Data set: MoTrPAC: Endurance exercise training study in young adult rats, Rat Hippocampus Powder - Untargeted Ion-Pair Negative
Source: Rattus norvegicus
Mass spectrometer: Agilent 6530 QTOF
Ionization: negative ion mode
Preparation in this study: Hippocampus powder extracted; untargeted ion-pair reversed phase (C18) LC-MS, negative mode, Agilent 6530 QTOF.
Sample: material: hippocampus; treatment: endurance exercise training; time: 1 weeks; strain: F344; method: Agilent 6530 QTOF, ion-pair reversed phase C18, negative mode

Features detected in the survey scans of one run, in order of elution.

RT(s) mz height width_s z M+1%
577 1147.145 2.0e3 5 1 48
577 659.111 1.1e3 7 - -
577 996.085 1.0e3 7 - -
578 1183.079 2.7e3 4 - -
578 878.052 2.0e3 7 - -
578 832.030 1.8e3 5 - -
578 862.053 1.6e3 5 - -
578 392.113 1.6e3 7 - -
578 1106.074 1.5e3 5 1 50
578 928.104 1.3e3 8 - -
578 906.117 1.2e3 8 - -
578 404.149 1.1e3 6 - -
578 927.105 1.0e3 9 - -
578 963.152 1.0e3 5 - -
578 1170.214 1.0e3 6 - -
579 834.088 3.6e3 5 - -
579 856.070 2.5e3 5 - -
579 1084.089 2.5e3 5 1 40
579 810.049 2.3e3 6 1 64
579 884.140 1.7e3 5 - -
579 939.105 1.5e3 5 - -
579 547.001 1.4e3 6 - -
579 662.047 1.2e3 8 - -
579 961.085 1.1e3 6 - -
579 1040.036 1.1e3 13 - -
579 1191.097 1.1e3 9 - -
580 687.050 4.3e3 8 1 35
580 207.015 3.6e3 7 - -
580 138.971 1.7e3 7 - -
580 275.019 1.6e3 6 - -
580 917.125 1.4e3 8 - -
580 990.024 1.3e3 6 1 37
580 709.032 1.3e3 7 - -
580 358.056 1.2e3 7 - -
580 694.003 9.7e2 5 - -
581 718.042 3.1e3 6 1 33
581 1130.074 3.0e3 7 1 38
581 1108.093 2.9e3 7 1 47
581 135.030 2.9e3 7 - -
581 968.043 1.8e3 6 - -
581 1152.052 1.7e3 8 - -
581 1067.035 1.7e3 6 - -
581 740.023 1.6e3 6 - -
581 639.048 1.2e3 6 - -
581 823.060 1.1e3 6 - -
581 548.978 1.1e3 9 - -
582 929.006 4.0e3 5 1 40
582 962.068 2.9e3 7 1 40
582 801.077 2.8e3 6 1 17
582 672.021 2.2e3 6 - -
582 146.967 1.4e3 6 - -
582 768.097 1.2e3 5 - -
582 845.040 1.2e3 7 - -
582 1054.167 1.1e3 6 - -
582 633.000 1.0e3 4 - -
582 985.039 9.5e2 5 1 47
583 504.077 3.5e3 7 - -
583 682.128 2.6e3 11 1 25
583 678.097 2.6e3 7 1 35
583 526.996 2.4e3 7 - -
583 464.000 2.2e3 8 - -
583 790.077 1.4e3 8 - -
583 950.987 1.2e3 7 - -
584 889.984 2.1e3 5 - -
584 184.986 1.8e3 9 - -
584 424.977 1.4e3 5 - -
584 807.001 1.4e3 6 - -
584 160.045 1.1e3 4 - -
584 628.012 1.0e3 7 - -
584 284.912 9.8e2 8 - -
585 119.036 1.1e3 15 - -
586 61.989 3.9e3 13 - -
586 1185.090 3.8e3 6 1 41
586 561.967 1.4e3 5 - -
586 137.038 1.2e3 5 - -
586 1004.992 1.2e3 5 - -
586 191.020 1.2e3 8 - -
586 195.993 1.1e3 9 - -
586 984.388 1.1e3 7 - -
587 539.986 1.8e3 5 1 24
587 306.076 1.7e3 8 - -
587 708.144 1.3e3 5 - -
587 529.123 1.3e3 5 - -
587 627.089 9.7e2 5 - -
588 605.108 4.3e3 5 - -
588 764.053 3.8e3 7 - -
588 959.985 2.2e3 4 - -
588 827.046 2.1e3 6 1 35
588 938.002 2.0e3 4 - -
588 883.998 1.6e3 5 - -
588 369.275 1.4e3 7 - -
588 901.957 9.6e2 5 - -
589 709.110 1.2e3 6 - -
590 96.961 4.0e3 9 - -
590 1107.141 3.8e3 5 1 52
590 806.049 3.3e3 4 - -
590 1129.122 2.0e3 4 - -
590 1180.030 1.4e3 5 - -
590 771.074 1.4e3 5 - -
590 1068.121 1.2e3 7 - -
590 514.038 1.1e3 12 - -
590 914.358 9.8e2 4 - -
590 800.037 9.8e2 6 - -
591 1048.076 4.2e3 5 1 52
591 696.144 3.4e3 9 1 31
591 1104.046 2.3e3 6 1 44
591 641.204 2.2e3 9 - -
591 1070.060 1.1e3 4 - -
591 1011.178 9.9e2 4 - -
592 782.015 3.0e3 8 - -
592 798.935 2.4e3 5 - -
592 59.015 1.7e3 12 - -
592 1169.092 1.7e3 6 1 45
592 820.917 1.6e3 5 - -
592 907.950 1.5e3 8 - -
592 1122.009 1.1e3 7 - -
592 1160.917 1.1e3 4 - -
592 360.970 1.0e3 11 - -
593 1062.943 3.9e3 6 1 24
593 885.968 3.0e3 6 - -
593 722.948 2.8e3 7 - -
593 1135.107 1.9e3 9 1 56
593 1143.976 1.8e3 9 1 47
593 1147.045 1.5e3 8 - -
593 863.984 1.3e3 4 - -
593 1002.099 1.3e3 6 - -
593 1084.928 1.1e3 7 - -
594 523.990 4.1e3 6 - -
594 1018.980 3.9e3 6 - -
594 681.074 2.4e3 9 - -
594 720.010 2.3e3 9 - -
594 545.975 1.5e3 7 - -
594 685.005 1.5e3 7 - -
594 1056.930 1.1e3 5 - -
594 934.057 1.0e3 7 - -
595 912.074 3.2e3 6 1 31
595 772.038 3.1e3 5 - -
595 807.046 2.3e3 9 1 31
595 681.070 2.0e3 7 - -
595 905.964 2.0e3 6 - -
595 1171.959 1.5e3 9 - -
595 739.007 1.4e3 5 - -
595 612.012 1.1e3 11 - -
595 973.002 1.1e3 6 1 43
595 1169.022 1.1e3 8 - -
595 345.010 1.0e3 6 - -
595 999.231 1.0e3 7 - -
595 1112.027 9.9e2 12 - -
596 708.995 4.1e3 6 - -
596 868.070 3.0e3 7 - -
596 530.008 2.5e3 9 - -
596 781.038 2.4e3 8 - -
596 869.049 2.2e3 11 - -
596 441.040 2.2e3 5 - -
596 369.001 2.1e3 8 - -
596 1136.027 2.1e3 5 1 36
596 803.974 1.9e3 8 - -
596 1070.973 1.6e3 7 - -
596 826.039 1.3e3 5 - -
596 594.062 1.3e3 8 - -
596 773.085 1.2e3 13 - -
596 821.935 9.6e2 7 - -
596 1165.953 9.6e2 9 - -
597 1158.008 3.0e3 6 1 36
597 1021.088 1.5e3 8 - -
597 893.899 9.6e2 6 - -
598 1088.004 4.0e3 6 1 34
598 1175.035 3.8e3 6 1 32
598 693.000 3.3e3 6 - -
598 730.976 2.0e3 6 - -
598 1120.024 1.7e3 5 - -
598 1022.952 1.7e3 5 - -
598 1179.989 1.6e3 6 - -
598 1142.014 1.6e3 5 1 46
598 670.961 1.5e3 11 - -
598 831.962 1.5e3 10 - -
598 986.101 1.2e3 5 - -
598 1163.998 1.0e3 6 - -
598 980.933 9.7e2 9 - -
599 818.010 2.6e3 7 1 35
599 1131.969 1.9e3 5 - -
599 673.969 1.7e3 6 - -
599 918.996 1.5e3 13 - -
599 552.997 1.5e3 6 - -
599 791.972 1.2e3 8 - -
599 697.181 1.2e3 6 - -
599 1153.948 1.0e3 4 - -
600 1197.019 3.3e3 7 1 34
600 518.085 2.2e3 8 - -
600 682.957 2.0e3 6 - -
600 802.016 1.6e3 7 - -
600 513.005 1.6e3 5 - -
600 674.987 1.3e3 7 - -
600 642.964 1.2e3 5 - -
600 912.988 1.1e3 9 - -
601 1111.021 1.6e3 6 - -
601 674.086 1.4e3 9 - -
601 803.019 1.4e3 7 - -
601 984.995 1.1e3 13 - -
602 662.014 3.0e3 6 1 32
602 485.101 2.7e3 15 - -
602 405.028 2.4e3 6 - -
602 898.017 1.8e3 10 1 44
602 683.995 1.1e3 6 - -
602 574.981 1.1e3 8 - -
602 320.979 1.1e3 5 - -
602 683.214 1.0e3 9 - -
603 1133.003 1.0e3 5 - -
604 662.157 3.3e3 7 1 36
604 604.107 2.0e3 8 1 41
605 803.836 1.2e3 7 - -
606 720.143 1.9e3 9 1 33
606 916.215 1.3e3 8 - -
607 532.982 1.7e3 18 - -
607 938.193 1.0e3 5 - -
609 955.973 1.2e3 9 - -
609 888.345 1.0e3 5 1 46
610 527.969 1.6e3 16 - -
610 803.843 1.0e3 14 - -
611 338.990 1.9e3 7 - -
611 867.965 1.4e3 6 - -
612 678.984 4.3e3 7 - -
612 700.967 3.0e3 6 - -
612 722.949 1.5e3 7 - -
612 744.124 1.2e3 7 - -
612 766.106 1.1e3 7 1 49
612 360.086 1.1e3 7 - -
612 390.116 1.1e3 7 - -
612 689.023 1.1e3 4 - -
613 404.131 3.0e3 7 1 26
613 1040.960 1.3e3 5 - -
613 744.930 1.2e3 5 - -
613 1062.946 1.1e3 7 - -
614 426.113 1.4e3 5 - -
614 565.144 1.3e3 5 - -
615 762.169 2.2e3 7 1 42
616 435.136 1.7e3 4 - -
616 299.068 1.4e3 6 - -
616 457.119 1.3e3 4 - -
617 217.065 2.4e3 7 - -
617 726.171 1.7e3 8 1 50
617 302.044 1.4e3 6 - -
617 444.070 1.3e3 7 - -
619 61.989 4.0e3 21 - -
620 909.378 2.2e3 8 1 61
620 734.161 1.3e3 11 - -
621 443.251 1.2e3 4 - -
621 913.158 1.0e3 7 - -
622 495.021 1.5e3 7 - -
622 1122.128 1.2e3 5 - -
622 774.076 1.2e3 8 - -
623 1043.156 2.1e3 6 1 46
623 717.084 2.0e3 7 - -
623 689.090 1.9e3 5 - -
623 637.123 1.8e3 5 - -
623 1100.148 1.7e3 6 - -
623 572.218 1.7e3 7 - -
623 423.038 1.2e3 6 - -
623 672.130 1.0e3 8 - -
623 271.057 1.0e3 6 - -
623 517.003 9.5e2 6 - -
624 347.047 4.4e3 7 - -
624 289.068 4.1e3 5 - -
624 941.211 4.0e3 5 1 42
624 410.043 4.0e3 6 1 15
624 593.158 3.9e3 5 1 35
624 388.061 3.9e3 6 1 21
624 650.146 3.7e3 7 - -
624 1078.168 3.4e3 7 1 51
624 730.112 2.8e3 6 1 37
624 963.193 2.8e3 6 1 40
624 991.135 2.2e3 7 - -
624 1180.113 2.2e3 6 1 42
624 665.064 2.2e3 8 - -
624 1097.165 1.8e3 6 1 38
624 1196.109 1.6e3 7 - -
624 643.080 1.6e3 7 - -
624 683.166 1.5e3 10 - -
624 429.050 1.4e3 5 - -
624 771.098 1.3e3 6 - -
624 712.112 1.1e3 8 1 64
624 70.077 9.4e2 8 - -
625 695.103 4.2e3 7 1 48
625 667.106 4.1e3 6 1 32
625 848.054 4.0e3 8 1 24
625 146.046 3.6e3 5 - -
625 1056.184 3.6e3 6 1 40
625 949.212 3.5e3 6 1 63
625 752.095 3.4e3 8 1 31
625 749.114 3.2e3 6 1 29
625 1158.133 3.2e3 6 1 49
625 68.162 2.9e3 6 - -
625 727.132 2.8e3 6 1 26
625 1075.184 2.7e3 6 1 42
625 128.036 2.6e3 5 - -
625 1188.444 2.5e3 6 1 54
625 933.245 2.4e3 5 1 50
625 1015.164 2.3e3 6 - -
625 96.010 2.3e3 7 - -
625 68.329 2.1e3 8 - -
625 1166.457 1.6e3 5 - -
625 1094.160 1.5e3 6 - -
625 976.218 1.5e3 6 - -
625 95.348 1.2e3 6 - -
625 998.200 1.2e3 6 - -
625 432.026 1.1e3 8 - -
625 226.037 1.1e3 4 - -
625 840.387 1.1e3 5 - -
625 1124.412 1.0e3 5 1 62
625 550.106 9.9e2 4 - -
625 663.095 9.9e2 4 - -
625 1072.175 9.9e2 5 - -
625 870.040 9.6e2 10 - -
625 182.046 9.6e2 6 - -
625 969.150 9.4e2 6 - -
626 68.245 3.2e3 6 - -
626 68.080 2.4e3 7 - -
626 1174.128 2.2e3 6 1 63
626 68.413 1.6e3 6 - -
626 823.152 1.6e3 8 - -
626 95.255 1.3e3 6 - -
626 791.168 1.2e3 7 - -
626 95.158 1.1e3 5 - -
626 809.037 1.1e3 10 - -
626 68.495 1.1e3 4 - -
626 862.372 1.0e3 8 1 68
627 401.055 1.4e3 9 - -
627 854.041 1.3e3 10 - -
628 1013.178 2.7e3 4 1 48
628 743.026 1.8e3 9 - -
629 1136.193 4.4e3 3 1 34
630 587.098 2.2e3 7 1 30
631 693.189 2.7e3 5 1 47
631 671.206 2.1e3 5 - -
631 237.007 1.7e3 6 - -
631 1180.153 1.4e3 4 - -
631 833.104 1.2e3 4 - -
632 709.089 2.6e3 7 1 45
632 695.282 2.1e3 7 1 38
632 191.020 1.9e3 5 - -
632 1007.043 1.4e3 10 1 34
632 653.234 1.3e3 4 - -
632 731.074 9.8e2 5 - -
632 1172.158 9.5e2 7 - -
633 445.060 4.4e3 8 - -
633 991.084 3.6e3 4 1 35
633 61.989 3.3e3 8 - -
633 830.190 3.1e3 6 1 36
633 569.025 2.6e3 7 - -
633 1081.379 2.0e3 5 1 63
633 937.148 2.0e3 7 - -
633 874.150 1.9e3 5 1 63
633 1013.062 1.6e3 6 1 60
634 795.262 3.6e3 6 1 47
634 509.141 3.2e3 8 1 22
634 798.237 2.6e3 6 1 49
634 654.004 2.0e3 6 - -
634 515.090 1.8e3 9 - -
634 512.114 1.6e3 7 - -
634 738.981 1.5e3 5 - -
634 1056.990 1.2e3 5 - -
634 892.116 1.1e3 15 - -
634 1035.024 1.0e3 8 - -
634 877.261 9.9e2 6 - -
635 883.210 1.4e3 6 - -
635 959.127 1.2e3 5 - -
635 516.092 1.2e3 6 - -
635 591.143 1.2e3 8 1 61
635 600.066 1.1e3 6 - -
635 1044.112 1.0e3 4 - -
635 972.237 9.4e2 12 - -
636 347.149 1.6e3 8 - -
637 410.144 1.2e3 9 - -
638 685.985 1.7e3 5 - -
638 792.946 1.5e3 7 - -
638 877.923 1.3e3 5 - -
639 622.991 4.4e3 7 1 20
639 708.124 3.6e3 7 1 53
639 521.983 3.5e3 15 - -
639 665.155 2.8e3 9 1 28
639 771.116 1.8e3 6 - -
639 707.972 1.6e3 7 - -
639 878.077 1.5e3 5 - -
640 793.099 1.7e3 6 1 41
640 847.138 1.4e3 7 - -
640 645.008 1.2e3 9 - -
642 869.125 1.8e3 9 1 38
642 533.174 1.3e3 9 - -
643 1035.173 3.1e3 7 1 39
643 828.114 2.4e3 6 1 42
643 1057.153 2.1e3 7 1 52
643 976.090 1.3e3 5 1 43
643 771.071 1.2e3 6 - -
643 497.067 1.1e3 5 - -
644 891.107 2.3e3 8 - -
644 482.962 1.5e3 9 - -
645 463.114 9.7e2 6 - -
646 621.037 2.3e3 9 1 38
646 745.034 1.1e3 10 - -
648 302.052 3.3e3 7 - -
